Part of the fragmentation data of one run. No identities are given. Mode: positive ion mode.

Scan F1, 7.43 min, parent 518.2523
idx;MZ;Height
1;80.0506;999
2;93.0716;23
3;121.0649;24
4;133.0633;21
5;149.0579;31
6;151.0396;45
7;151.0763;260
8;177.0568;32
9;203.1073;106
10;205.1223;112
11;207.0988;31
12;219.0645;132
13;233.0813;247
14;297.0724;26
15;315.0793;27
16;383.1500;722
17;439.2112;574

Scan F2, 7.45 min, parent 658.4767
idx;MZ;Height
1;89.0620;116
2;93.0730;39
3;121.0986;23
4;159.1209;77
5;227.2001;999
6;227.2183;185
7;245.2281;32
8;280.2394;34
9;345.1492;285
10;346.3192;38
11;348.2749;38
12;658.4850;971

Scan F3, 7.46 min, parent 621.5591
idx;MZ;Height
1;81.0717;134
2;95.0893;29
3;121.0982;164
4;135.1181;139
5;165.1687;153
6;167.1405;77
7;177.1635;298
8;193.1543;83
9;233.2222;137
10;233.2341;137
11;280.2563;150
12;296.2488;205
13;296.2640;999
14;307.2671;622
15;308.2915;365
16;308.3036;78
17;324.2803;215
18;324.2972;295

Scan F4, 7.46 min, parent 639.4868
idx;MZ;Height
1;83.0877;209
2;95.0852;56
3;263.2379;279
4;281.2704;384
5;296.2643;296
6;318.2424;204
7;477.1796;125
8;621.4149;999

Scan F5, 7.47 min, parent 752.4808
idx;MZ;Height
1;95.0852;24
2;203.1044;71
3;205.1240;48
4;233.0793;51
5;233.0889;25
6;251.1287;171
7;252.1298;26
8;262.2248;27
9;279.2296;222
10;279.2558;28
11;280.2622;28
12;296.2496;78
13;296.2638;164
14;296.2801;43
15;297.2406;143
16;297.2584;322
17;324.2866;45
18;381.1593;49
19;383.1330;98
20;383.1559;383
21;439.2118;999
22;649.2161;21
23;706.2700;44
24;735.2621;45
25;735.3081;45
26;752.4828;23

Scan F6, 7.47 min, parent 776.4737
idx;MZ;Height
1;178.9933;71
2;179.9977;82
3;205.1190;22
4;233.0890;23
5;303.2385;185
6;321.2479;54
7;383.1382;89
8;383.1565;208
9;435.1707;95
10;435.1906;159
11;436.1878;95
12;439.2089;999
13;461.1748;65
14;462.2112;33
15;720.2591;41
16;758.3105;126
17;776.4692;254

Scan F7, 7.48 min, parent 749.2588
idx;MZ;Height
1;89.0594;99
2;219.1031;39
3;325.0688;190
4;325.0833;143
5;348.3122;49
6;349.1048;197
7;367.1463;354
8;379.1022;51
9;379.1229;257
10;381.1306;999
11;393.1385;366
12;461.1774;170
13;487.0980;175
14;541.1409;307
15;541.1656;184
16;542.1708;430
17;693.1882;69
18;717.2247;494
19;731.2541;536

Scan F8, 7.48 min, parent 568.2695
idx;MZ;Height
1;78.0392;73
2;80.0511;999
3;105.0693;545
4;119.0511;30
5;161.0951;70
6;184.0726;74
7;195.0363;38
8;369.1606;53
9;462.1799;530
10;462.1998;441
11;489.2225;969
12;508.1792;370

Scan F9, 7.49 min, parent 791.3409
idx;MZ;Height
1;299.0569;91
2;301.1110;61
3;311.2562;62
4;319.2273;141
5;325.0641;63
6;341.1464;122
7;353.1316;49
8;365.1362;50
9;367.1069;84
10;367.1228;126
11;367.1508;210
12;368.1667;151
13;369.1433;118
14;383.1247;69
15;393.0783;52
16;433.1680;73
17;435.1815;439
18;440.2268;55
19;451.1770;224
20;517.1526;259
21;583.2216;127
22;621.2657;66
23;661.2035;282
24;667.2171;91
25;679.1400;69
26;679.1989;69
27;723.2480;94
28;731.3442;71
29;735.2426;131
30;735.2681;178
31;735.3184;71
32;738.4931;72
33;773.2655;73
34;773.3444;999
35;773.5326;73
36;791.3450;826

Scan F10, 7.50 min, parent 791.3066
idx;MZ;Height
1;178.9954;47
2;313.0666;31
3;319.2165;141
4;319.2291;31
5;324.2979;126
6;327.0904;32
7;367.1315;638
8;367.1699;67
9;368.1584;135
10;395.1306;105
11;435.1948;91
12;477.1857;115
13;517.1445;80
14;735.2597;451
15;759.2724;72
16;773.3459;999
17;773.3892;292
18;774.3906;195
19;791.3106;197

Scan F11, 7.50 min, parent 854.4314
idx;MZ;Height
1;133.0864;53
2;161.0627;41
3;291.0969;32
4;319.0989;375
5;320.1020;58
6;321.1192;58
7;323.1242;37
8;336.2321;55
9;337.1405;34
10;351.1209;999
11;353.1155;26
12;382.2105;27
13;382.2354;27
14;421.1677;161
15;453.1838;519
16;453.2175;59
17;499.1843;41
18;513.1800;100
19;557.2135;65
20;557.2515;44
21;615.2385;120
22;615.2650;52
23;735.3159;50
24;735.3500;150
25;808.5652;39
26;819.4263;53
27;836.5305;40
28;837.3416;67
29;837.5504;107

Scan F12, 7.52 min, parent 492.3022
idx;MZ;Height
1;105.0687;264
2;107.0516;496
3;109.0682;60
4;115.0565;85
5;116.9700;155
6;121.0654;213
7;131.0828;91
8;133.0634;587
9;135.0815;50
10;145.0638;285
11;147.0802;243
12;159.0797;209
13;161.0580;55
14;163.0754;658
15;171.0802;113
16;177.0955;172
17;181.0792;58
18;185.1022;59
19;187.0840;79
20;189.0903;158
21;195.0386;999
22;201.1652;61
23;207.1004;93
24;213.0924;63
25;236.0755;88
26;243.1846;67
27;249.1246;113
28;269.1196;106
29;277.1239;215
30;325.1421;181
31;325.1591;143
32;339.1605;132
33;347.2811;107
34;351.1599;135
35;457.1952;61
36;492.2986;128

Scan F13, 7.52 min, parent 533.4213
idx;MZ;Height
1;80.0535;102
2;93.0740;220
3;107.0881;39
4;109.1048;278
5;123.1208;84
6;135.1183;132
7;147.1154;92
8;149.1366;186
9;163.1481;49
10;175.1517;352
11;177.1685;76
12;187.1409;156
13;189.1665;261
14;203.1774;701
15;205.1558;270
16;215.1851;223
17;320.2590;136
18;391.3582;75
19;409.3348;999
20;409.3711;615
21;437.3409;318
22;455.3542;243
23;533.4213;438

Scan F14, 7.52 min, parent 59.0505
idx;MZ;Height
1;41.0415;23
2;42.0150;161
3;43.0220;999
4;44.0302;50
5;54.0183;40
6;59.0540;76

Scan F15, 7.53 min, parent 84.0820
idx;MZ;Height
1;41.0416;281
2;41.9141;44
3;42.0368;999
4;43.0574;114
5;53.0059;80
6;57.9350;89
7;68.0516;27

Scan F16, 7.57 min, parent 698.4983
idx;MZ;Height
1;114.0919;58
2;135.1176;42
3;149.1349;89
4;185.1316;49
5;209.1189;79
6;221.0882;108
7;231.1690;83
8;273.2533;240
9;291.2711;371
10;308.2929;999
11;309.3039;32
12;322.2469;98
13;369.1248;35
14;627.4995;91
15;645.4822;184
16;663.4714;163
17;681.2941;47
18;681.5003;284
19;683.4170;308
20;683.4513;379

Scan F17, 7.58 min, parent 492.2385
idx;MZ;Height
1;91.0530;151
2;95.0869;91
3;103.0559;57
4;105.0688;296
5;107.0501;519
6;116.9659;301
7;117.0686;91
8;119.0879;61
9;121.0672;236
10;128.0621;106
11;131.0507;181
12;131.0936;64
13;133.0658;762
14;145.0654;302
15;147.0818;181
16;149.1307;68
17;159.0802;318
18;163.0751;996
19;177.0804;186
20;189.0877;167
21;190.1707;103
22;195.0361;999
23;199.1446;79
24;207.1028;188
25;217.1066;83
26;223.0679;84
27;237.0919;57
28;261.0936;121
29;265.1210;350
30;279.1068;62
31;295.1376;128
32;325.1484;370
33;351.1396;140
34;351.1684;262
35;457.2106;320
36;457.3601;160

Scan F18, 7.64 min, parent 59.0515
idx;MZ;Height
1;42.0140;121
2;43.0209;999
3;44.0300;57
4;59.0544;151

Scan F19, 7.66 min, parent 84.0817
idx;MZ;Height
1;41.0417;258
2;41.9148;35
3;42.0368;999
4;43.0560;126
5;53.0020;21
6;57.9360;97
7;67.9920;23

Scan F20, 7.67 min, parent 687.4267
idx;MZ;Height
1;109.1027;103
2;133.0675;38
3;172.1327;87
4;179.1757;44
5;213.0880;48
6;298.2720;342
7;306.1229;173
8;308.2953;232
9;346.2655;645
10;351.1217;123
11;373.1769;64
12;390.2125;619
13;407.1844;999
14;415.2401;135
15;669.4225;769
16;687.4327;260

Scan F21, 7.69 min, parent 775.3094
idx;MZ;Height
1;178.9977;198
2;257.1877;43
3;285.0780;46
4;347.2677;29
5;351.1279;22
6;367.1118;44
7;379.1154;105
8;393.1749;31
9;435.1792;999
10;705.2145;31
11;719.2420;67
12;747.3421;21
13;757.3180;43
14;775.3096;199

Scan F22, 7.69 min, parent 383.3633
idx;MZ;Height
1;60.0831;606
2;67.0577;107
3;79.0573;145
4;81.0701;29
5;84.0481;120
6;91.0583;47
7;93.0692;111
8;94.0664;64
9;95.0837;272
10;97.0658;145
11;109.1042;171
12;123.1246;109
13;133.1002;38
14;195.1398;183
15;214.1068;384
16;215.1076;72
17;255.1461;105
18;257.1490;210
19;271.2370;108
20;299.1960;340
21;307.2636;946
22;307.2906;172
23;319.1835;410
24;319.2027;263
25;324.2865;999
26;341.2611;303

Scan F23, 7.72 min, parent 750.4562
idx;MZ;Height
1;183.1380;35
2;203.1032;33
3;205.0846;44
4;251.2296;21
5;279.2269;133
6;279.2491;25
7;297.2394;107
8;298.2771;23
9;369.1349;25
10;381.1320;165
11;437.1479;55
12;437.1918;999
13;694.1889;26

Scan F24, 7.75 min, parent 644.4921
idx;MZ;Height
1;45.0379;33
2;85.1014;15
3;89.0606;152
4;95.0852;16
5;99.1202;11
6;100.1134;16
7;123.9471;18
8;133.0699;32
9;133.0881;130
10;177.1130;33
11;243.2084;26
12;265.1626;45
13;283.1731;37
14;319.2217;137
15;346.2575;20
16;346.2678;107
17;346.2864;72
18;347.2787;128
19;348.2897;200
20;371.2176;69
21;397.2292;44
22;459.2769;418
23;609.4805;54
24;626.3189;27
25;627.4741;62
26;644.4856;999

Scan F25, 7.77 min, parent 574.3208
idx;MZ;Height
1;93.0718;86
2;100.1132;124
3;119.0856;999
4;121.0650;156
5;133.0864;102
6;149.0216;152
7;162.1312;90
8;165.0891;137
9;175.1455;188
10;177.1100;106
11;183.1165;144
12;209.1121;180
13;239.1452;110
14;241.1447;83
15;247.2086;335
16;271.1383;88
17;277.1919;148
18;279.1689;208
19;289.1526;91
20;291.2353;242
21;303.1993;185
22;373.2915;137
23;391.3011;439
24;403.2282;249
25;421.1976;346
26;433.2945;277
27;442.2087;112
28;451.3283;490
29;469.3227;538
30;479.3337;311
31;489.2951;118
32;511.3386;361
33;521.3735;182
34;529.3723;388
35;557.2870;817
36;557.3381;293

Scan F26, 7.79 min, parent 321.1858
idx;MZ;Height
1;67.0201;161
2;69.0730;23
3;77.0413;172
4;91.0491;81
5;97.0639;111
6;105.0340;559
7;105.0681;116
8;105.9814;87
9;107.0861;87
10;117.0697;91
11;118.9971;92
12;121.0152;555
13;122.0155;712
14;137.0050;99
15;165.0677;181
16;167.0845;36
17;185.0617;38
18;199.0730;40
19;203.0958;161
20;204.0894;201
21;223.0751;274
22;225.0915;127
23;239.1080;87
24;265.1260;184
25;286.1746;999
26;321.1810;804

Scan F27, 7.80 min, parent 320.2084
idx;MZ;Height
1;118.9986;89
2;121.0136;863
3;137.0121;41
4;203.0921;589
5;285.1716;999

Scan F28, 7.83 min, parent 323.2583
idx;MZ;Height
1;79.0562;102
2;81.0741;77
3;89.0600;54
4;93.0685;83
5;207.1763;946
6;305.2624;999

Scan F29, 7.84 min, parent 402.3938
idx;MZ;Height
1;57.0722;26
2;70.0646;22
3;83.0539;55
4;88.0777;69
5;102.0943;13
6;137.0910;30
7;159.1156;11
8;340.3396;48
9;340.3615;502
10;367.2905;17
11;402.3927;999

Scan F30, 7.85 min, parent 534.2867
idx;MZ;Height
1;83.0514;28
2;95.0863;46
3;105.0706;175
4;119.0487;34
5;119.0871;999
6;120.0904;51
7;133.0662;72
8;171.0809;61
9;173.0820;62
10;173.0922;21
11;209.0854;45
12;263.1265;228
13;397.1682;280
14;397.1941;93
15;493.3334;104
16;499.3989;262
17;517.2297;549
18;517.2513;142
19;517.2767;160

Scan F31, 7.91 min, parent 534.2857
idx;MZ;Height
1;93.0687;67
2;99.0483;35
3;105.0720;159
4;111.0384;165
5;119.0859;999
6;133.0607;20
7;135.0833;91
8;155.0658;43
9;173.0840;91
10;175.1541;69
11;297.2564;30
12;397.1641;138
13;487.3613;764
14;493.3330;231
15;499.3512;543
16;517.2450;553
17;517.2809;237

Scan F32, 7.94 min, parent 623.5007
idx;MZ;Height
1;81.0738;22
2;83.0480;22
3;95.0838;70
4;97.1028;119
5;123.1151;27
6;155.1045;180
7;181.1169;32
8;279.2284;40
9;280.2641;625
10;292.2253;123
11;298.3487;125
12;531.3993;999
13;605.3992;178

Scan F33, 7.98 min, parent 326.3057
idx;MZ;Height
1;43.0558;36
2;55.0557;453
3;57.0699;252
4;67.0567;273
5;69.0703;920
6;71.0864;281
7;79.0598;99
8;81.0713;499
9;83.0863;633
10;85.1009;128
11;91.0543;530
12;93.0695;54
13;95.0873;999
14;97.0644;55
15;97.1006;653
16;98.9816;166
17;98.9908;111
18;99.0786;55
19;107.0877;172
20;109.1028;663
21;121.1075;275
22;123.1146;308
23;127.1135;188
24;133.0983;192
25;133.1052;64
26;135.1208;129
27;141.1297;330
28;175.1515;368
29;189.1603;306
30;273.2566;413
31;291.2717;995
32;309.2821;440

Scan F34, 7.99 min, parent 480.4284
idx;MZ;Height
1;60.0863;26
2;69.0714;110
3;72.0843;84
4;81.0700;179
5;201.0957;188
6;217.0847;195
7;228.2361;749
8;325.2740;179
9;325.2944;60
10;427.3143;479
11;435.1804;999

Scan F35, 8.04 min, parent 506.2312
idx;MZ;Height
1;109.1020;47
2;161.1335;43
3;195.0332;118
4;228.2286;188
5;229.1410;34
6;229.2257;68
7;417.1404;69
8;447.1743;999
9;506.2373;114

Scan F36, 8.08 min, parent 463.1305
idx;MZ;Height
1;73.0472;62
2;149.0439;70
3;190.9991;48
4;207.0323;493
5;223.0648;430
6;248.9961;24
7;250.9756;24
8;265.0170;118
9;266.9937;99
10;267.0078;34
11;281.0505;999
12;297.0838;99
13;297.0980;30
14;341.0204;98
15;355.0674;132
16;371.1057;77

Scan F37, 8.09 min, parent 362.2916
idx;MZ;Height
1;55.0565;104
2;67.0559;49
3;101.0599;90
4;109.1041;21
5;111.0421;84
6;113.0638;21
7;135.1160;46
8;149.1367;171
9;155.0730;160
10;173.0793;170
11;217.1078;206
12;232.0763;30
13;237.2148;31
14;314.1820;35
15;316.1680;106
16;316.2009;284
17;345.1607;999

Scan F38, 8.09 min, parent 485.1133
idx;MZ;Height
1;80.0489;29
2;133.1014;28
3;432.3597;133
4;432.3994;33
5;485.1151;999

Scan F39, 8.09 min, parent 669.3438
idx;MZ;Height
1;95.0852;113
2;119.0864;127
3;191.1099;107
4;195.0410;108
5;669.3372;999

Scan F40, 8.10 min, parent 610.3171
idx;MZ;Height
1;73.0479;116
2;78.0335;27
3;80.0508;494
4;81.0707;27
5;119.0856;586
6;133.0653;104
7;147.0665;109
8;221.0904;167
9;235.1602;92
10;261.1107;73
11;263.1333;146
12;265.0166;73
13;266.9966;98
14;267.0104;25
15;281.0600;63
16;326.9646;244
17;355.0704;789
18;355.0942;57
19;356.0624;28
20;357.2614;114
21;400.9829;210
22;411.1931;91
23;415.0342;92
24;531.2731;999
25;610.3226;555

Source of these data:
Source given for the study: unidentified soil organisms
Mass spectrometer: TripleTOF 5600
Study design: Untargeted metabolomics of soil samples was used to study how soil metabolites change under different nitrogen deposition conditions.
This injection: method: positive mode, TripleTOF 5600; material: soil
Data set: Nitrogen deposition soil samples
